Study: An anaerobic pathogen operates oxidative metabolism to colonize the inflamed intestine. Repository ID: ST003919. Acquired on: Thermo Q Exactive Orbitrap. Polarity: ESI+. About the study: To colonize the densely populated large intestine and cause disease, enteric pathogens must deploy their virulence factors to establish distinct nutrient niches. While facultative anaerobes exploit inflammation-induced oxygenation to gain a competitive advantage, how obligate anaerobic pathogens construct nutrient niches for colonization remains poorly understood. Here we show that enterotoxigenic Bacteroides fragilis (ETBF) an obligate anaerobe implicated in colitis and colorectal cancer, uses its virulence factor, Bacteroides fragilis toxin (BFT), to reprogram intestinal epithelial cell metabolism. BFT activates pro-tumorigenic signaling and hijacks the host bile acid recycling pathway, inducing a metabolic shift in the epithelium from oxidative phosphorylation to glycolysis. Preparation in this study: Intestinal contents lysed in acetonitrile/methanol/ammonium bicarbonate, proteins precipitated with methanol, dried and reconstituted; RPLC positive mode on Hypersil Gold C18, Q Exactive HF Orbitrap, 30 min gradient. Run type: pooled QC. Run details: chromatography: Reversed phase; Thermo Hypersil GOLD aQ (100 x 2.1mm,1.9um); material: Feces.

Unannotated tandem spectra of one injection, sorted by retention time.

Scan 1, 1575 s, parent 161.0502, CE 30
55.9346(5.1%)
78.9500(15.3%)
96.9605(8.7%)
97.9915(12.1%)
101.9501(69.2%)
114.9564(12.3%)
114.9717(26.7%)
116.0017(10.3%)
119.9601(24.0%)
120.0236(20.7%)
132.9682(8.4%)
137.9870(100.0%)
138.0343(64.5%)
138.9858(8.2%)
161.0497(17.7%)

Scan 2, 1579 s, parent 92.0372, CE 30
52.0186(45.1%)
61.1262(28.9%)
89.0023(100.0%)

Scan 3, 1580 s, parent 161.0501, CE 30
55.9348(6.9%)
78.9503(22.0%)
96.9607(10.3%)
97.9916(5.1%)
101.9501(62.4%)
114.9564(9.8%)
114.9718(25.4%)
116.0020(4.9%)
119.9606(23.8%)
120.0240(11.8%)
137.9871(100.0%)
138.0342(50.9%)
138.9855(6.0%)
161.0493(19.3%)

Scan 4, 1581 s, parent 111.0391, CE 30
70.9417(10.2%)
78.9992(13.8%)
88.0046(100.0%)

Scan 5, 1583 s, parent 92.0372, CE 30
52.0186(33.6%)
67.4113(25.8%)
74.4837(26.1%)
89.0022(100.0%)

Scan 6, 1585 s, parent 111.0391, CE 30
55.0547(13.2%)
69.9340(11.1%)
77.9988(16.5%)
78.9993(27.3%)
87.0047(14.9%)
87.9941(18.6%)
88.0046(100.0%)
93.9183(14.6%)
97.0105(11.7%)

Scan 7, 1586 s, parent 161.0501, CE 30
72.0120(4.4%)
78.9501(19.3%)
96.9605(7.9%)
97.9917(11.4%)
101.9500(71.6%)
114.9562(13.4%)
114.9714(22.1%)
116.0021(5.3%)
119.9606(23.3%)
120.0236(11.0%)
132.9686(7.7%)
134.0121(4.7%)
137.9870(100.0%)
138.0343(44.0%)
138.9861(6.5%)
161.0507(12.9%)

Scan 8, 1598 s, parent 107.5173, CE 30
71.0689(53.7%)
79.0545(66.1%)
89.0792(100.0%)
97.0080(71.8%)

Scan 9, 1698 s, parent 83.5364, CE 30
55.6419(81.6%)
61.9018(100.0%)
62.6883(87.1%)
67.5815(85.1%)

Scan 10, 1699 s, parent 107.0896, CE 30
71.0687(74.4%)
78.9975(45.1%)
79.0548(60.1%)
89.0796(100.0%)
97.0081(84.3%)
107.0898(72.9%)

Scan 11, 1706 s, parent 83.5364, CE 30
56.0493(96.7%)
59.2550(100.0%)
63.0229(95.0%)
63.7685(97.9%)
71.6006(89.6%)

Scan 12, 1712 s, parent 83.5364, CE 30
51.2589(100.0%)
55.4557(80.0%)
59.5645(80.0%)
59.5843(89.8%)
64.1204(93.1%)

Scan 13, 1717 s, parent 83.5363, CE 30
55.2692(86.2%)
57.2727(82.0%)
59.1433(79.9%)
69.2705(84.6%)
75.7884(100.0%)

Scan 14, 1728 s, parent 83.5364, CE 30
72.0279(100.0%)

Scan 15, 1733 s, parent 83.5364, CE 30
50.7184(83.3%)
54.5301(74.0%)
56.1398(75.7%)
59.1672(82.9%)
59.4851(78.8%)
61.6574(73.8%)
61.7057(80.1%)
63.3133(74.9%)
64.1763(76.5%)
64.2566(87.6%)
64.9628(68.8%)
65.4811(82.8%)
66.4677(83.3%)
68.7673(75.8%)
69.3137(100.0%)
71.2108(76.5%)
72.9848(72.4%)
74.7021(86.6%)

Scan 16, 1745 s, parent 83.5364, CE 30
57.0440(100.0%)
72.0961(96.4%)

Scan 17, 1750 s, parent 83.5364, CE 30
66.7955(100.0%)

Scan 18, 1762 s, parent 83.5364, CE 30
52.0608(83.7%)
54.9054(74.6%)
59.0625(91.1%)
70.0338(100.0%)
80.1106(69.1%)

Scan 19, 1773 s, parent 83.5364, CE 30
81.5285(100.0%)

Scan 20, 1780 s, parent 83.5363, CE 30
50.1949(100.0%)
56.6667(97.8%)
62.5546(91.8%)
64.0042(93.2%)
66.6516(92.9%)

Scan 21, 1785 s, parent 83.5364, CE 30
55.8437(92.6%)
57.9182(100.0%)
60.3520(91.9%)
69.6192(82.0%)

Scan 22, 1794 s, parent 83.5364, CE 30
64.1393(77.4%)
71.5297(100.0%)

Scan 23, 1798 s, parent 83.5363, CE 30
82.3960(100.0%)
